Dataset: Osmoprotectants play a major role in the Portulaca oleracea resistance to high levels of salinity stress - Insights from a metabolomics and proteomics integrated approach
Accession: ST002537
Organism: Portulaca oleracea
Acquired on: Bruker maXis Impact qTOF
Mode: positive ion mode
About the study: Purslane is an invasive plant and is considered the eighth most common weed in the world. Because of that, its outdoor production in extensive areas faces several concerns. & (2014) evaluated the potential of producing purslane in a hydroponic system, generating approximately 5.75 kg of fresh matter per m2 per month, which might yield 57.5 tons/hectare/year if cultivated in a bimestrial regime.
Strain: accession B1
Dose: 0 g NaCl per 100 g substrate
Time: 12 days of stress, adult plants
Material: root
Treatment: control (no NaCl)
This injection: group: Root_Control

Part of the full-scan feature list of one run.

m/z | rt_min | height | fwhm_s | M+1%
505.8 | 18.32 | 9.7e2 | 23 | -
301.1 | 18.32 | 9.1e2 | 3 | -
372.3 | 18.33 | 1.2e3 | 15 | -
316.9 | 18.33 | 1.2e3 | 41 | -
923.0 | 18.34 | 1.0e3 | 28 | -
371.2 | 18.35 | 8.3e2 | 5 | -
327.2 | 18.36 | 1.4e3 | 4 | -
388.2 | 18.36 | 1.0e3 | 4 | -
1522.0 | 18.38 | 8.3e2 | 6 | -
471.8 | 18.39 | 2.4e3 | 3 | -
453.8 | 18.39 | 2.0e3 | 3 | -
489.8 | 18.39 | 1.8e3 | 3 | -
379.0 | 18.39 | 1.5e3 | 3 | -
513.8 | 18.39 | 1.1e3 | 4 | -
509.8 | 18.39 | 1.1e3 | 3 | -
531.8 | 18.40 | 1.2e3 | 14 | -
294.9 | 18.41 | 2.1e3 | 22 | -
327.2 | 18.41 | 1.4e3 | 4 | -
419.3 | 18.41 | 8.9e2 | 17 | -
301.1 | 18.41 | 1.6e3 | 7 | -
307.2 | 18.42 | 1.6e3 | 3 | -
442.8 | 18.46 | 8.6e2 | 8 | -
371.3 | 18.47 | 2.3e3 | 6 | -
322.8 | 18.55 | 1.1e3 | 37 | -
523.9 | 18.55 | 1.1e3 | 44 | -
371.3 | 18.56 | 2.0e3 | 3 | -
310.9 | 18.56 | 1.0e3 | 10 | -
306.9 | 18.58 | 2.0e3 | 34 | -
371.3 | 18.59 | 1.8e3 | 2 | -
295.2 | 18.59 | 1.2e3 | 6 | -
368.9 | 18.60 | 8.6e2 | 7 | -
297.9 | 18.61 | 9.5e2 | 8 | -
323.1 | 18.62 | 1.8e3 | 6 | -
327.2 | 18.63 | 1.8e3 | 6 | -
404.8 | 18.63 | 9.7e2 | 28 | -
495.8 | 18.63 | 9.0e2 | 11 | -
371.3 | 18.64 | 2.0e3 | 6 | -
426.8 | 18.66 | 9.0e2 | 10 | -
372.3 | 18.66 | 9.7e2 | 10 | -
327.2 | 18.67 | 1.5e3 | 5 | -
